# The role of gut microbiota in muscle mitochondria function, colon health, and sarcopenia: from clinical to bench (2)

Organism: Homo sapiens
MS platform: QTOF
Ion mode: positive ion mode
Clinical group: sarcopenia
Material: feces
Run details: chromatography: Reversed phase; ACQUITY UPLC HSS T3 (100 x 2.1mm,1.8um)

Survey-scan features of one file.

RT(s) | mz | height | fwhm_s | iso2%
520 | 351.3 | 5.4e2 | 3 | -
520 | 475.3 | 3.4e2 | 4 | -
521 | 501.3 | 4.1e2 | 17 | -
521 | 444.4 | 1.4e3 | 4 | -
521 | 907.6 | 9.5e2 | 3 | -
521 | 492.2 | 6.2e2 | 4 | -
521 | 313.3 | 5.4e2 | 2 | -
521 | 547.4 | 3.2e2 | 7 | -
522 | 330.3 | 7.3e2 | 5 | -
522 | 498.3 | 4.9e2 | 4 | -
523 | 482.4 | 3.3e2 | 2 | -
524 | 83.0 | 2.8e2 | 4 | -
524 | 335.2 | 3.1e2 | 3 | -
524 | 503.3 | 3.0e2 | 5 | -
525 | 330.3 | 7.5e2 | 35 | -
526 | 391.2 | 5.4e2 | 3 | -
526 | 518.4 | 4.8e2 | 9 | -
526 | 518.3 | 1.8e3 | 4 | -
526 | 369.3 | 3.4e2 | 2 | -
526 | 472.3 | 2.8e2 | 4 | -
527 | 501.4 | 8.6e2 | 13 | -
527 | 411.4 | 6.8e2 | 9 | -
527 | 423.3 | 4.3e2 | 3 | -
527 | 104.1 | 3.5e2 | 2 | -
527 | 459.3 | 1.1e3 | 27 | -
528 | 441.3 | 1.2e3 | 15 | -
529 | 517.3 | 1.5e3 | 11 | -
529 | 477.4 | 5.6e2 | 8 | -
529 | 263.0 | 5.0e2 | 34 | -
529 | 487.4 | 3.5e2 | 6 | -
530 | 303.2 | 1.6e3 | 4 | -
530 | 229.1 | 2.6e2 | 2 | -
530 | 89.1 | 2.4e2 | 3 | -
531 | 340.2 | 2.3e3 | 3 | -
531 | 600.4 | 9.1e2 | 21 | -
532 | 460.3 | 4.0e2 | 13 | -
533 | 433.3 | 3.2e2 | 6 | -
533 | 369.3 | 9.1e2 | 3 | -
533 | 124.0 | 7.2e2 | 54 | -
533 | 409.3 | 6.3e2 | 3 | -
533 | 522.4 | 4.4e2 | 3 | -
533 | 332.3 | 4.1e2 | 25 | -
533 | 570.9 | 2.5e2 | 4 | -
534 | 279.2 | 1.4e3 | 65 | -
535 | 387.3 | 5.5e2 | 7 | -
535 | 470.4 | 2.7e2 | 5 | -
535 | 343.2 | 7.9e2 | 4 | -
535 | 477.4 | 4.2e2 | 2 | -
535 | 374.4 | 3.4e2 | 6 | -
535 | 280.2 | 3.0e2 | 2 | -
536 | 501.4 | 5.9e2 | 8 | -
536 | 515.3 | 2.1e3 | 4 | -
536 | 457.3 | 8.4e2 | 6 | -
536 | 526.4 | 3.1e2 | 8 | -
537 | 475.3 | 8.5e2 | 7 | -
537 | 319.2 | 1.1e3 | 4 | -
538 | 502.3 | 6.0e2 | 5 | -
538 | 477.4 | 4.3e2 | 2 | -
539 | 480.3 | 1.5e3 | 5 | -
539 | 335.2 | 3.5e2 | 22 | -
539 | 426.4 | 2.2e3 | 10 | -
539 | 368.3 | 7.0e2 | 8 | -
539 | 349.3 | 4.0e2 | 5 | -
539 | 499.4 | 3.4e2 | 6 | -
540 | 159.0 | 3.2e2 | 27 | -
541 | 389.3 | 1.6e3 | 6 | -
541 | 477.4 | 3.6e2 | 3 | -
541 | 351.2 | 2.8e2 | 9 | -
542 | 438.3 | 1.8e3 | 4 | -
542 | 460.3 | 8.0e2 | 3 | -
542 | 427.4 | 6.1e2 | 13 | -
542 | 407.3 | 3.4e2 | 6 | -
543 | 452.3 | 4.1e2 | 19 | -
543 | 419.3 | 7.6e2 | 4 | -
544 | 544.3 | 1.8e3 | 4 | -
544 | 236.2 | 1.4e3 | 3 | -
544 | 229.1 | 2.7e2 | 4 | -
545 | 293.2 | 4.2e2 | 6 | -
545 | 393.3 | 9.0e2 | 4 | -
545 | 353.3 | 4.7e2 | 10 | -
546 | 342.2 | 1.9e3 | 3 | -
546 | 429.3 | 7.7e2 | 3 | -
546 | 94.0 | 4.6e2 | 131 | -
547 | 501.3 | 6.8e2 | 4 | -
547 | 239.2 | 4.7e2 | 6 | -
548 | 228.1 | 5.1e2 | 80 | -
548 | 503.3 | 3.1e2 | 11 | -
548 | 510.4 | 2.5e2 | 2 | -
548 | 319.2 | 9.0e2 | 6 | -
549 | 317.2 | 1.0e3 | 3 | -
549 | 277.2 | 8.2e2 | 4 | -
550 | 499.4 | 2.8e2 | 6 | -
550 | 435.3 | 3.7e2 | 3 | -
552 | 289.3 | 3.7e2 | 3 | -
553 | 351.3 | 4.0e2 | 5 | -
553 | 271.2 | 4.0e2 | 2 | -
553 | 419.2 | 3.7e2 | 3 | -
553 | 657.4 | 3.4e2 | 2 | -
554 | 281.2 | 2.1e3 | 3 | -
554 | 358.4 | 1.8e3 | 7 | -
554 | 337.2 | 7.4e2 | 5 | -
554 | 635.5 | 6.7e2 | 2 | -
554 | 641.5 | 6.3e2 | 3 | -
554 | 299.3 | 5.7e2 | 3 | -
554 | 321.2 | 5.4e2 | 11 | -
554 | 337.2 | 4.4e2 | 19 | -
554 | 355.2 | 4.0e2 | 3 | -
554 | 526.4 | 3.0e2 | 5 | -
554 | 343.2 | 2.3e3 | 4 | -
554 | 319.2 | 1.2e3 | 2 | -
554 | 383.3 | 5.4e2 | 4 | -
554 | 239.2 | 5.2e2 | 2 | -
555 | 517.3 | 5.0e2 | 5 | -
555 | 295.2 | 1.9e3 | 4 | -
555 | 317.2 | 1.5e3 | 3 | -
555 | 277.2 | 7.3e2 | 4 | -
555 | 468.3 | 3.2e2 | 2 | -
556 | 350.3 | 1.2e3 | 4 | -
556 | 464.4 | 5.5e2 | 13 | -
556 | 372.3 | 5.1e2 | 3 | -
556 | 461.4 | 1.8e3 | 10 | -
556 | 333.2 | 4.2e2 | 14 | -
556 | 335.2 | 3.7e2 | 13 | -
556 | 515.3 | 2.7e2 | 4 | -
557 | 165.1 | 1.2e3 | 12 | -
557 | 356.2 | 4.5e2 | 3 | -
558 | 441.3 | 3.4e2 | 9 | -
558 | 87.0 | 1.7e3 | 85 | -
558 | 105.0 | 8.4e2 | 79 | -
558 | 205.1 | 7.2e2 | 27 | -
558 | 517.3 | 4.8e2 | 2 | -
559 | 417.3 | 3.9e2 | 5 | -
559 | 499.4 | 3.3e2 | 8 | -
560 | 387.2 | 4.5e2 | 2 | -
560 | 295.2 | 1.4e3 | 4 | -
560 | 317.2 | 9.5e2 | 3 | -
560 | 163.1 | 4.7e2 | 88 | -
560 | 482.4 | 2.7e2 | 8 | -
561 | 510.4 | 2.0e3 | 4 | -
561 | 532.3 | 7.3e2 | 4 | -
562 | 517.3 | 5.4e2 | 4 | -
562 | 281.2 | 3.6e2 | 6 | -
562 | 557.3 | 3.0e2 | 3 | -
563 | 503.3 | 3.5e2 | 18 | -
563 | 497.3 | 9.7e2 | 4 | -
563 | 529.9 | 5.2e2 | 113 | -
563 | 457.3 | 4.5e2 | 4 | -
564 | 143.0 | 3.5e2 | 15 | -
565 | 366.2 | 3.9e2 | 2 | -
566 | 417.3 | 4.4e2 | 2 | -
566 | 349.3 | 2.8e2 | 4 | -
567 | 391.2 | 2.2e3 | 4 | -
567 | 411.3 | 7.6e2 | 5 | -
567 | 289.3 | 6.4e2 | 4 | -
567 | 398.3 | 5.1e2 | 5 | -
567 | 727.5 | 4.3e2 | 2 | -
567 | 209.2 | 3.3e2 | 3 | -
567 | 307.3 | 5.2e2 | 4 | -
567 | 397.2 | 4.2e2 | 2 | -
568 | 223.2 | 6.2e2 | 5 | -
568 | 622.3 | 4.1e2 | 2 | -
569 | 319.2 | 1.2e3 | 15 | -
569 | 457.3 | 3.4e2 | 12 | -
570 | 319.2 | 1.3e3 | 6 | -
571 | 415.3 | 1.5e3 | 3 | -
571 | 503.3 | 3.2e2 | 5 | -
571 | 455.3 | 1.1e3 | 3 | -
571 | 81.0 | 4.6e2 | 57 | -
572 | 459.3 | 1.2e3 | 9 | -
572 | 479.4 | 6.8e2 | 4 | -
573 | 441.3 | 1.8e3 | 4 | -
573 | 499.3 | 1.6e3 | 6 | -
573 | 352.3 | 4.4e2 | 3 | -
573 | 207.2 | 3.0e2 | 5 | -
574 | 457.3 | 4.8e2 | 14 | -
574 | 149.0 | 1.0e3 | 5 | -
574 | 301.1 | 9.1e2 | 5 | -
574 | 597.3 | 2.9e2 | 2 | -
575 | 108.0 | 7.1e2 | 40 | -
575 | 250.2 | 5.9e2 | 3 | -
577 | 499.4 | 7.7e2 | 5 | -
577 | 515.3 | 3.2e2 | 6 | -
577 | 279.2 | 8.4e2 | 12 | -
577 | 395.3 | 5.7e2 | 3 | -
578 | 295.2 | 4.7e2 | 3 | -
578 | 347.2 | 4.3e2 | 37 | -
578 | 349.3 | 3.5e2 | 7 | -
578 | 570.9 | 2.4e2 | 3 | -
579 | 159.0 | 4.3e2 | 25 | -
579 | 252.2 | 3.5e2 | 2 | -
579 | 424.3 | 3.1e2 | 5 | -
580 | 229.1 | 3.3e2 | 8 | -
582 | 517.3 | 1.4e3 | 3 | -
582 | 462.4 | 3.3e2 | 3 | -
583 | 501.4 | 1.3e3 | 6 | -
583 | 371.3 | 4.8e2 | 2 | -
583 | 517.3 | 1.7e3 | 5 | -
583 | 533.4 | 4.1e2 | 2 | -
584 | 531.4 | 1.1e3 | 4 | -
584 | 575.4 | 5.3e2 | 9 | -
584 | 295.2 | 3.8e2 | 4 | -
584 | 516.3 | 3.5e2 | 2 | -
584 | 505.3 | 1.8e3 | 5 | -
584 | 359.3 | 1.7e3 | 3 | -
584 | 529.3 | 8.0e2 | 5 | -
584 | 557.4 | 7.7e2 | 2 | -
584 | 546.4 | 6.0e2 | 2 | -
584 | 577.4 | 5.0e2 | 4 | -
584 | 487.4 | 4.8e2 | 3 | -
584 | 549.4 | 4.1e2 | 4 | -
584 | 547.4 | 4.0e2 | 3 | -
584 | 532.3 | 3.9e2 | 2 | -
584 | 559.4 | 3.7e2 | 3 | -
584 | 481.4 | 3.0e2 | 3 | -
585 | 562.4 | 1.7e3 | 3 | -
585 | 429.4 | 6.6e2 | 9 | -
585 | 897.5 | 6.3e2 | 2 | -
585 | 540.4 | 3.7e2 | 2 | -
585 | 603.4 | 3.1e2 | 3 | -
585 | 503.3 | 1.5e3 | 5 | -
585 | 515.3 | 9.3e2 | 5 | -
585 | 324.3 | 5.1e2 | 3 | -
585 | 364.3 | 4.4e2 | 2 | -
585 | 520.4 | 3.5e2 | 2 | -
585 | 555.4 | 3.4e2 | 4 | -
585 | 573.4 | 2.9e2 | 3 | -
586 | 428.4 | 2.3e3 | 8 | -
587 | 463.3 | 3.0e2 | 10 | -
587 | 457.3 | 1.4e3 | 2 | -
587 | 462.4 | 3.1e2 | 4 | -
588 | 253.2 | 8.3e2 | 3 | -
589 | 459.3 | 1.4e3 | 6 | -
589 | 439.3 | 7.5e2 | 3 | -
589 | 442.3 | 3.7e2 | 4 | -
590 | 639.5 | 4.0e2 | 4 | -
590 | 623.5 | 3.5e2 | 2 | -
590 | 346.2 | 3.0e2 | 5 | -
590 | 389.3 | 2.7e2 | 3 | -
590 | 499.3 | 1.3e3 | 3 | -
590 | 265.3 | 9.0e2 | 4 | -
590 | 498.3 | 8.1e2 | 3 | -
590 | 485.3 | 4.4e2 | 40 | -
590 | 557.4 | 4.0e2 | 6 | -
591 | 323.3 | 2.3e3 | 3 | -
591 | 394.3 | 8.3e2 | 2 | -
591 | 645.5 | 6.4e2 | 4 | -
591 | 352.2 | 5.1e2 | 2 | -
591 | 80.9 | 3.3e2 | 4 | -
591 | 372.3 | 1.0e3 | 4 | -
591 | 487.3 | 6.5e2 | 4 | -
592 | 483.3 | 4.2e2 | 2 | -
592 | 491.4 | 2.8e2 | 7 | -
593 | 345.2 | 1.7e3 | 7 | -
593 | 459.3 | 1.4e3 | 4 | -
593 | 441.3 | 1.2e3 | 16 | -
593 | 350.3 | 9.0e2 | 3 | -
593 | 349.3 | 1.4e3 | 7 | -
594 | 228.1 | 4.8e2 | 29 | -
594 | 445.4 | 4.2e2 | 5 | -
594 | 458.3 | 2.6e2 | 4 | -
595 | 436.3 | 4.4e2 | 2 | -
595 | 414.4 | 4.4e2 | 2 | -
595 | 305.2 | 4.2e2 | 27 | -
596 | 501.4 | 1.9e3 | 12 | -
596 | 454.4 | 4.3e2 | 10 | -
596 | 279.2 | 3.4e2 | 12 | -
596 | 207.2 | 3.1e2 | 12 | -
596 | 105.0 | 5.4e2 | 17 | -
596 | 732.5 | 2.5e2 | 3 | -
597 | 185.1 | 2.1e3 | 30 | -
597 | 87.0 | 1.3e3 | 13 | -
597 | 401.3 | 7.6e2 | 3 | -
597 | 229.1 | 2.8e2 | 4 | -
598 | 462.4 | 1.2e3 | 6 | -
598 | 553.3 | 5.3e2 | 3 | -
598 | 159.0 | 3.7e2 | 20 | -
598 | 81.0 | 3.6e2 | 25 | -
599 | 427.2 | 8.1e2 | 3 | -
599 | 502.4 | 5.2e2 | 13 | -
599 | 688.5 | 4.8e2 | 7 | -
599 | 390.3 | 3.9e2 | 4 | -
600 | 524.4 | 4.4e2 | 6 | -
601 | 389.3 | 6.5e2 | 3 | -
602 | 644.5 | 9.5e2 | 7 | -
602 | 163.1 | 4.1e2 | 11 | -
602 | 600.5 | 1.5e3 | 7 | -
602 | 605.4 | 4.0e2 | 4 | -
602 | 347.2 | 2.6e2 | 3 | -
603 | 557.4 | 4.7e2 | 2 | -
605 | 343.2 | 1.8e3 | 4 | -
605 | 556.4 | 1.8e3 | 7 | -
605 | 281.2 | 1.6e3 | 4 | -
605 | 299.3 | 1.6e3 | 4 | -
605 | 641.5 | 7.4e2 | 3 | -
605 | 746.5 | 5.6e2 | 4 | -
605 | 463.4 | 5.3e2 | 4 | -
605 | 363.3 | 5.2e2 | 3 | -
605 | 316.3 | 3.7e2 | 2 | -
606 | 517.4 | 6.9e2 | 7 | -
606 | 455.3 | 6.6e2 | 7 | -
606 | 513.4 | 6.0e2 | 8 | -
606 | 561.4 | 5.5e2 | 8 | -
606 | 627.3 | 6.3e2 | 3 | -
606 | 378.3 | 6.2e2 | 3 | -
607 | 702.5 | 1.1e3 | 3 | -
607 | 364.3 | 4.3e2 | 3 | -
607 | 485.3 | 2.9e2 | 6 | -
607 | 384.3 | 1.8e3 | 3 | -
608 | 663.4 | 6.4e2 | 3 | -
608 | 512.4 | 1.9e3 | 7 | -
608 | 658.5 | 1.8e3 | 3 | -
608 | 473.3 | 1.2e3 | 7 | -
609 | 283.3 | 4.8e2 | 4 | -
609 | 94.0 | 3.6e2 | 17 | -
609 | 229.1 | 3.1e2 | 3 | -
609 | 614.4 | 1.9e3 | 4 | -
609 | 619.4 | 5.1e2 | 4 | -
609 | 279.2 | 2.4e2 | 3 | -
610 | 239.1 | 2.7e2 | 3 | -
610 | 570.4 | 8.7e2 | 3 | -
611 | 385.3 | 1.9e3 | 4 | -
611 | 441.4 | 8.7e2 | 2 | -
611 | 195.1 | 3.7e2 | 5 | -
611 | 341.3 | 3.7e2 | 6 | -
611 | 575.4 | 2.8e2 | 2 | -
611 | 424.4 | 1.6e3 | 7 | -
612 | 485.4 | 1.4e3 | 5 | -
612 | 380.3 | 9.0e2 | 7 | -
612 | 267.2 | 4.9e2 | 4 | -
612 | 122.1 | 3.4e2 | 3 | -
612 | 484.4 | 1.2e3 | 5 | -
612 | 137.1 | 5.9e2 | 8 | -
612 | 151.1 | 3.1e2 | 5 | -
613 | 205.1 | 9.2e2 | 7 | -
613 | 419.3 | 4.7e2 | 5 | -
613 | 81.0 | 3.5e2 | 15 | -
613 | 301.2 | 3.5e2 | 2 | -
614 | 618.4 | 4.7e2 | 3 | -
614 | 264.2 | 3.7e2 | 2 | -
616 | 590.3 | 4.1e2 | 2 | -
616 | 557.3 | 3.5e2 | 3 | -
616 | 574.3 | 8.0e2 | 4 | -
616 | 415.3 | 3.8e2 | 6 | -
617 | 438.4 | 2.7e2 | 4 | -
617 | 159.0 | 4.1e2 | 17 | -
618 | 457.3 | 8.9e2 | 4 | -
618 | 205.1 | 6.2e2 | 20 | -
618 | 614.5 | 2.9e2 | 3 | -
619 | 283.3 | 4.2e2 | 9 | -
619 | 599.4 | 5.5e2 | 21 | -
619 | 439.3 | 4.0e2 | 2 | -
620 | 280.3 | 2.0e3 | 3 | -
620 | 469.3 | 4.9e2 | 4 | -
621 | 431.4 | 8.7e2 | 3 | -
621 | 436.3 | 5.4e2 | 3 | -
621 | 336.3 | 3.4e2 | 3 | -
621 | 441.3 | 1.1e3 | 5 | -
621 | 515.3 | 2.4e2 | 4 | -
623 | 387.3 | 7.8e2 | 3 | -
623 | 485.4 | 6.0e2 | 5 | -
623 | 401.3 | 5.1e2 | 3 | -
623 | 297.2 | 3.5e2 | 16 | -
623 | 441.3 | 2.2e3 | 3 | -
623 | 377.3 | 6.3e2 | 2 | -
624 | 404.3 | 1.5e3 | 3 | -
624 | 403.3 | 1.2e3 | 4 | -
624 | 300.3 | 9.1e2 | 3 | -
624 | 502.4 | 7.6e2 | 14 | -
624 | 355.3 | 6.7e2 | 4 | -
624 | 419.3 | 5.6e2 | 5 | -
624 | 442.3 | 5.2e2 | 5 | -
624 | 557.4 | 3.6e2 | 5 | -
624 | 459.3 | 2.4e3 | 10 | -
624 | 483.3 | 4.7e2 | 3 | -
624 | 499.3 | 4.6e2 | 10 | -
624 | 455.3 | 2.8e2 | 4 | -
625 | 441.3 | 1.9e3 | 10 | -
625 | 415.3 | 3.7e2 | 2 | -
625 | 374.3 | 8.6e2 | 3 | -
627 | 415.3 | 7.6e2 | 7 | -
628 | 223.2 | 3.8e2 | 4 | -
628 | 228.1 | 3.7e2 | 5 | -
628 | 477.4 | 3.3e2 | 8 | -
628 | 159.0 | 3.3e2 | 3 | -
628 | 570.9 | 2.3e2 | 6 | -
629 | 421.3 | 5.8e2 | 3 | -
629 | 479.3 | 3.9e2 | 6 | -
629 | 439.3 | 2.7e2 | 6 | -
630 | 352.3 | 6.5e2 | 3 | -
631 | 533.4 | 8.4e2 | 6 | -
631 | 493.4 | 3.9e2 | 4 | -
631 | 622.3 | 3.4e2 | 2 | -
631 | 435.3 | 5.5e2 | 2 | -
631 | 746.6 | 4.8e2 | 11 | -
631 | 401.3 | 4.1e2 | 4 | -
632 | 702.5 | 9.0e2 | 9 | -
632 | 557.4 | 3.3e2 | 6 | -
632 | 455.3 | 3.8e2 | 5 | -
632 | 532.4 | 3.2e2 | 3 | -
633 | 485.3 | 5.7e2 | 6 | -
